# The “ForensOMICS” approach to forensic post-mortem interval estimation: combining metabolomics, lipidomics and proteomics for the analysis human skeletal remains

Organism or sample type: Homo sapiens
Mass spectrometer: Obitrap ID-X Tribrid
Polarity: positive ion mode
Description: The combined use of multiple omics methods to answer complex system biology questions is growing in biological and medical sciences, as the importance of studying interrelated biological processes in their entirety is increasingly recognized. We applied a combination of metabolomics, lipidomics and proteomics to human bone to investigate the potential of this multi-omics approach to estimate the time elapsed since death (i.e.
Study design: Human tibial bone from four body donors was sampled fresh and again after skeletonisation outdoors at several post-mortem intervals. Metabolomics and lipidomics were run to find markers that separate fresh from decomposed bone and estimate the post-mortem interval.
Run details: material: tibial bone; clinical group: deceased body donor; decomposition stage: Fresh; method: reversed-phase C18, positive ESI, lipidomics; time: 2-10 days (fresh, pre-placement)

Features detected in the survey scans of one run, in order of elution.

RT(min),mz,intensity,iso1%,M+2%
12.74,920.7774,3.3e5,-,-
12.75,549.9191,8.6e5,-,-
12.75,858.7922,7.9e5,-,-
12.75,860.8065,4.9e5,64,-
12.75,534.3889,2.8e5,-,-
12.77,898.7873,1.7e6,69,-
12.77,846.7559,1.3e6,59,-
12.77,879.7425,9.9e5,71,-
12.77,820.7404,6.9e5,-,-
12.77,853.7268,4.3e5,-,-
12.78,527.4039,1.1e6,53,-
12.78,592.7553,6.8e5,-,-
12.78,708.5136,6.5e5,-,-
12.78,422.3858,4.8e5,36,-
12.78,886.8221,4.6e5,49,-
12.78,968.8646,4.2e5,-,-
12.78,875.7488,3.7e5,-,-
12.78,464.3751,3.6e5,-,-
12.78,539.3855,3.2e5,-,-
12.78,524.7102,2.9e5,-,-
12.78,492.3653,2.9e5,-,-
12.79,931.7732,1.0e6,81,25
12.79,859.7954,5.0e5,-,-
12.79,884.8064,5.0e5,-,-
12.79,647.4607,4.6e5,60,-
12.79,947.7482,3.3e5,-,-
12.80,908.8100,9.0e5,91,49
12.80,535.9035,6.2e5,-,-
12.80,940.8337,6.1e5,70,-
12.80,936.8371,5.3e5,56,-
12.80,585.4777,4.1e5,-,-
12.80,638.9742,3.8e5,-,-
12.80,364.3436,3.6e5,-,-
12.80,969.8691,3.5e5,-,-
12.80,519.3783,3.4e5,-,-
12.80,607.7656,3.3e5,-,-
12.80,709.5169,3.3e5,-,-
12.80,612.7625,2.8e5,-,-
12.80,568.4024,2.8e5,-,-
12.82,563.7390,3.5e5,-,-
12.83,923.7460,7.0e5,69,-
12.84,920.8550,3.7e5,-,-
12.87,836.0888,1.8e6,-,-
12.87,540.4480,1.6e6,-,-
12.87,799.5580,1.6e6,84,-
12.87,770.5517,1.5e6,-,-
12.87,858.1011,1.4e6,-,-
12.87,628.5010,1.4e6,-,-
12.87,904.6914,1.4e6,-,-
12.87,821.5713,1.4e6,121,-
12.87,1080.8009,1.3e6,-,-
12.87,496.3862,1.2e6,-,-
12.87,1168.8533,1.1e6,85,-
12.87,601.4723,1.1e6,-,-
12.87,992.7462,9.8e5,63,-
12.87,948.7189,9.7e5,56,-
12.87,843.5834,9.4e5,-,-
12.87,816.6412,8.8e5,-,-
12.87,1096.7893,8.7e5,-,-
12.87,901.6264,8.7e5,104,-
12.87,572.4343,8.5e5,-,-
12.87,920.6902,8.2e5,-,-
12.87,888.1138,8.2e5,-,-
12.87,776.5753,8.1e5,-,-
12.87,1140.8183,7.5e5,-,-
12.87,1037.7734,7.4e5,-,-
12.87,747.5675,7.4e5,-,-
12.87,672.4916,7.2e5,-,-
12.87,858.6051,6.9e5,-,-
12.87,727.0260,6.9e5,-,-
12.87,832.6365,6.7e5,-,-
12.87,1008.7413,6.6e5,-,-
12.87,820.6010,6.1e5,-,-
12.87,964.7173,5.6e5,77,-
12.87,683.0027,5.3e5,-,-
12.87,378.3315,4.9e5,-,-
12.87,744.5857,4.5e5,-,-
12.87,497.4256,4.1e5,-,-
12.87,528.4084,3.3e5,-,-
12.88,777.5453,1.7e6,-,-
12.88,883.7637,1.3e6,-,-
12.88,712.5086,7.4e5,-,-
12.88,526.3968,6.7e5,-,-
12.89,869.4937,1.2e6,-,-
12.89,884.2046,1.2e6,-,-
12.89,910.5522,7.6e5,92,-
12.89,878.6461,6.2e5,-,-
12.89,904.7177,6.0e5,-,-
12.89,947.8737,5.7e5,-,-
12.90,854.7999,1.1e6,-,-
12.90,438.3441,3.8e5,-,-
12.90,973.8934,3.6e5,-,-
12.90,855.7426,1.8e6,56,-
12.90,1124.8269,9.6e5,-,-
12.90,749.0396,6.8e5,-,-
12.90,800.5640,6.0e5,-,-
12.90,908.8467,4.8e5,-,-
12.91,877.8861,1.7e6,-,-
12.92,672.5277,7.8e5,-,-
12.92,959.8840,6.0e5,-,-
12.92,876.9892,5.5e5,-,-
12.94,975.7601,3.6e5,-,-
12.95,684.5625,4.4e5,-,-
12.95,541.4513,3.8e5,-,-
12.96,756.5343,7.3e5,-,-
12.96,716.5184,5.2e5,-,-
12.96,909.7802,1.3e6,23,-
12.98,848.7715,1.4e6,75,-
12.98,958.8785,9.6e5,-,-
12.98,897.7323,7.1e5,67,-
12.98,1081.8021,5.2e5,-,-
12.98,666.6197,5.2e5,61,-
12.99,956.8635,1.5e6,62,-
12.99,910.8232,1.5e6,64,-
12.99,923.7461,7.3e5,78,-
12.99,369.3533,2.8e5,-,-
13.00,577.7458,6.9e5,-,-
13.02,583.0772,3.2e5,-,-
13.03,933.7901,3.8e5,48,-
13.03,938.8528,3.1e5,-,-
13.04,884.8081,1.7e6,67,-
13.04,912.8353,5.8e5,64,-
13.04,806.7613,4.4e5,72,-
13.06,832.7770,1.5e6,57,-
13.06,838.7871,1.4e6,66,17
13.06,491.8774,2.8e5,-,-
13.07,863.7472,2.8e5,-,-
13.08,980.8658,2.8e5,-,-
13.08,981.8683,2.8e5,-,-
13.11,872.7714,8.5e5,-,-
13.11,982.8803,6.5e5,67,-
13.12,869.7582,1.0e6,66,-
13.12,921.7894,7.2e5,61,30
13.12,911.7474,4.1e5,80,-
13.14,846.7554,1.4e6,52,-
13.14,926.8166,1.3e6,-,-
13.14,824.7665,1.1e6,37,-
13.14,820.7400,8.3e5,-,-
13.14,881.7559,7.9e5,-,-
13.14,924.1415,3.9e5,-,-
13.14,534.3887,3.7e5,-,-
13.14,942.8484,3.6e5,-,-
13.14,660.5181,3.1e5,-,-
13.14,887.6110,2.8e5,81,-
13.17,839.7471,5.0e5,62,-
13.17,813.7320,4.2e5,61,-
13.18,836.8042,1.6e6,53,-
13.18,783.7644,3.8e5,-,-
13.21,887.8261,1.2e6,-,-
13.21,914.8540,7.7e5,67,-
13.21,782.7610,6.3e5,-,-
13.22,865.7628,5.0e5,56,22
13.26,524.7100,3.1e5,-,-
13.26,822.7562,1.6e6,-,-
13.26,872.7719,8.9e5,-,-
13.26,846.7556,5.2e5,-,-
13.26,899.7906,4.2e5,-,-
13.26,882.7606,2.8e5,-,-
13.28,464.3750,4.3e5,-,-
13.31,872.7719,1.7e6,76,-
13.31,881.7570,1.6e6,-,-
13.31,898.7875,1.5e6,-,-
13.31,926.8181,1.4e6,76,-
13.31,864.8009,1.3e6,42,-
13.31,907.7718,1.2e6,-,-
13.31,846.7556,1.2e6,-,-
13.31,879.7417,1.0e6,-,-
13.31,820.7409,5.5e5,-,-
13.31,422.3857,5.0e5,-,-
13.31,844.0866,5.0e5,-,-
13.31,548.5051,4.4e5,-,-
13.31,621.7719,3.9e5,-,-
13.31,593.0896,3.6e5,-,-
13.31,488.3604,3.1e5,-,-
13.31,598.4542,3.0e5,-,-
13.31,607.7651,2.9e5,-,-
13.32,972.8959,6.1e5,-,-
13.32,466.4118,4.8e5,-,-
13.32,578.0801,4.6e5,-,-
13.32,772.6159,3.9e5,-,-
13.32,946.1544,3.4e5,-,-
13.32,951.7768,3.1e5,66,-
13.32,554.0614,3.1e5,-,-
13.32,629.5043,3.1e5,-,-
13.32,735.0245,3.0e5,-,-
13.32,673.4953,2.9e5,-,-
13.32,597.7528,2.7e5,-,-
13.35,956.8646,1.3e6,95,-
13.35,925.7632,9.6e5,75,37
13.35,961.8944,9.5e5,22,-
13.35,905.7000,6.0e5,-,-
13.35,605.5522,5.4e5,49,-
13.35,973.8995,3.3e5,-,-
13.35,603.5359,3.2e5,-,-
13.35,977.7757,2.8e5,-,-
13.36,899.7478,3.8e5,-,-
13.36,975.9076,3.6e5,95,-
13.37,897.2189,4.2e5,-,-
13.38,898.7874,1.7e6,-,-
13.38,890.8176,1.3e6,-,-
13.40,853.8056,1.0e6,26,-
13.41,872.7725,1.6e6,62,-
13.41,846.7557,1.1e6,-,-
13.46,913.8421,5.7e5,-,-
13.46,1169.8557,3.6e5,-,-
13.47,939.8580,5.3e5,67,-
13.50,834.7924,1.2e6,47,-
13.50,887.8267,9.4e5,-,-
13.50,912.8391,7.2e5,-,-
13.50,938.8546,7.1e5,-,-
13.50,914.8528,6.1e5,-,-
13.50,668.6359,4.5e5,45,-
13.50,861.6719,3.0e5,-,-
13.50,865.7633,2.9e5,87,-
13.51,872.7722,1.6e6,61,-
13.51,846.7557,1.2e6,-,-
13.51,820.7400,5.8e5,-,-
13.52,696.6671,3.1e5,54,-
13.52,866.8177,2.9e5,71,-
13.53,886.8236,1.2e6,-,-
13.53,369.3533,9.2e5,30,-
13.54,880.7462,4.0e5,-,-
13.57,872.7719,1.8e6,57,-
13.57,898.7884,1.4e6,62,-
13.57,926.8175,1.3e6,70,-
13.57,881.7571,1.2e6,50,-
13.57,846.7558,1.0e6,-,-
13.57,847.7595,9.4e5,-,-
13.57,907.7731,8.8e5,-,-
13.57,756.5362,8.3e5,-,-
13.57,879.7419,7.7e5,-,-
13.57,924.8049,7.5e5,35,-
13.57,905.7565,5.8e5,-,-
13.57,945.8681,5.8e5,-,-
13.57,944.8656,5.3e5,-,-
13.57,598.0871,3.2e5,-,-
13.57,945.6526,3.1e5,-,-
13.61,893.8377,1.4e6,36,-
13.61,946.8803,9.9e5,64,-
13.62,893.7931,3.5e5,67,-
13.63,916.8702,1.4e6,-,-
13.63,867.7785,9.9e5,65,18
13.65,841.7633,6.7e5,61,23
13.68,810.7926,1.0e6,61,22
13.68,917.8741,9.0e5,-,-
13.68,429.3742,3.0e5,-,-
13.70,892.8652,3.2e5,-,-
13.70,624.9588,2.9e5,-,-
13.80,986.9113,9.0e5,63,31
13.81,984.8966,6.2e5,73,-
13.81,510.4378,3.4e5,-,-
13.82,937.8210,6.3e5,54,17
13.84,911.8053,1.1e6,46,20
13.85,948.8958,3.3e5,51,-
13.85,940.8703,3.0e5,58,-
13.86,880.8337,5.6e5,-,-
13.89,881.8378,4.0e5,-,-
13.95,848.7715,1.8e6,61,-
13.95,930.8490,1.5e6,55,-
13.95,850.7854,1.3e6,64,-
13.95,928.8341,9.1e5,61,-
13.95,822.7560,4.8e5,-,-
13.98,888.8395,6.3e5,60,-
13.98,862.8241,4.3e5,60,-
14.01,928.8338,1.4e6,-,-
14.01,822.7564,9.9e5,-,-
14.01,881.7573,7.3e5,-,-
14.01,907.7740,5.7e5,-,-
14.03,916.8708,3.5e5,72,-
14.11,865.8427,1.6e6,31,-
14.11,918.8855,1.1e6,58,15
14.11,895.8100,2.8e5,69,-
14.13,869.7947,3.0e5,-,-
14.13,872.7711,1.5e6,51,-
14.13,926.8167,1.2e6,90,-
14.13,888.8022,1.2e6,54,-
14.13,898.7867,1.2e6,54,-
14.13,862.7858,1.2e6,-,-
14.13,863.7892,1.1e6,-,-
14.13,907.7730,1.1e6,51,-
14.13,879.7419,9.8e5,60,-
14.13,846.7556,9.4e5,41,-
14.13,924.8015,6.3e5,63,-
14.13,519.3784,5.2e5,-,-
14.13,820.7400,5.0e5,-,-
14.13,853.7265,4.1e5,-,-
14.13,627.1032,3.6e5,-,-
14.13,757.0374,2.9e5,-,-
14.13,866.6014,2.8e5,-,-
14.14,881.7565,1.4e6,57,-
14.14,905.7562,5.0e5,-,-
14.14,860.7711,3.4e5,-,-
14.14,855.7416,3.3e5,-,-
14.18,838.8239,4.3e5,-,-
14.19,466.4120,4.5e5,-,-
14.20,836.0894,1.5e6,-,-
14.20,857.6006,1.5e6,86,-
14.20,732.5487,1.3e6,30,-
14.20,814.5782,1.2e6,-,-
14.20,879.6133,8.0e5,107,-
14.20,771.0533,7.4e5,-,-
14.20,923.6398,6.9e5,76,-
14.20,901.6265,6.9e5,-,-
14.20,866.1003,6.9e5,-,-
14.20,1168.8527,6.3e5,-,-
14.20,887.6115,5.6e5,67,-
14.20,749.0402,5.6e5,-,-
14.20,878.6428,5.6e5,-,-
14.20,1052.7682,5.3e5,-,-
14.20,432.2819,5.3e5,-,-
14.20,800.5623,5.1e5,-,-
14.20,1037.7768,5.0e5,-,-
14.20,910.1269,4.7e5,-,-
14.20,622.4422,4.4e5,-,-
14.20,877.6685,4.2e5,-,-
14.20,554.0609,4.0e5,-,-
14.20,728.5902,3.9e5,-,-
14.20,597.7527,3.8e5,-,-
14.20,637.1168,3.8e5,-,-
14.20,554.4278,3.7e5,-,-
14.20,409.3734,3.7e5,-,-
14.20,735.0247,3.7e5,-,-
14.20,583.7466,3.7e5,-,-
14.20,864.6272,3.7e5,-,-
14.20,700.5591,3.5e5,-,-
14.20,640.5376,3.4e5,-,-
14.20,487.3622,3.4e5,-,-
14.20,497.3895,3.4e5,-,-
14.20,761.5485,3.3e5,-,-
14.20,717.5215,3.3e5,-,-
14.20,656.5333,3.2e5,-,-
14.20,994.7541,3.2e5,-,-
14.20,1009.7467,3.2e5,-,-
14.20,624.9583,3.2e5,-,-
14.20,673.5306,3.2e5,-,-
14.20,668.9854,3.1e5,-,-
14.20,666.4682,3.1e5,-,-
14.20,817.6458,3.1e5,-,-
14.20,514.4234,3.0e5,-,-
14.20,642.4800,2.9e5,-,-
14.20,921.6926,2.9e5,-,-
14.21,872.7721,1.8e6,60,-
14.21,1140.8220,3.9e5,61,-
14.22,888.8027,1.7e6,62,-
14.22,862.7872,1.6e6,73,-
14.22,879.7420,1.4e6,69,-
14.22,899.7903,1.4e6,-,-
14.22,898.7876,1.3e6,-,-
14.22,926.8175,1.3e6,83,-
14.22,846.7557,1.2e6,58,-
14.22,836.7710,9.8e5,-,-
14.22,905.7573,9.0e5,72,-
14.22,853.7265,7.1e5,53,-
14.22,924.8022,6.7e5,67,-
14.22,820.7406,4.9e5,70,-
14.22,855.7409,4.8e5,-,-
14.22,917.8348,4.8e5,-,-
14.22,860.7716,4.5e5,-,-
14.23,592.4208,1.1e6,-,-
14.23,821.5718,9.5e5,64,-
14.23,534.0538,8.7e5,-,-
14.23,568.4024,6.8e5,-,-
14.23,716.5538,6.8e5,-,-
14.23,550.4205,6.7e5,-,-
14.23,636.4474,6.7e5,-,-
14.23,1096.7956,6.2e5,-,-
14.23,1008.7425,5.9e5,-,-
14.23,865.5983,5.6e5,-,-
14.23,651.1228,4.9e5,-,-
14.23,793.0662,4.8e5,-,-
14.23,702.5015,4.7e5,-,-
14.23,760.5429,4.2e5,-,-
14.23,844.5889,4.2e5,-,-
14.23,583.4119,3.9e5,-,-
14.23,965.7199,3.9e5,-,-
14.23,713.0112,3.8e5,-,-
14.23,967.6651,3.7e5,87,-
14.23,834.7556,3.5e5,-,-
14.23,704.5442,3.3e5,-,-
14.23,777.5794,3.3e5,-,-
14.23,510.0350,3.3e5,-,-
14.23,612.7624,3.2e5,100,-
14.23,641.7786,3.0e5,-,-
14.23,945.6536,2.9e5,132,-
14.24,986.9129,6.0e5,75,-
14.26,960.8974,7.3e5,81,-
14.26,510.4380,4.0e5,23,-
14.26,1014.9433,2.8e5,-,-
14.31,962.9091,3.6e5,52,-
14.31,934.8813,7.7e5,55,-
14.31,908.8654,3.9e5,65,-
14.34,932.8606,3.4e5,-,-
14.41,872.7714,1.8e6,58,-
14.41,846.7550,1.4e6,66,-
14.41,898.7867,1.1e6,62,-
14.41,822.7549,9.0e5,56,27
14.41,820.7400,7.5e5,-,-
14.41,602.4443,6.9e5,-,-
14.41,926.8170,4.9e5,59,-
14.41,636.7815,4.4e5,-,-
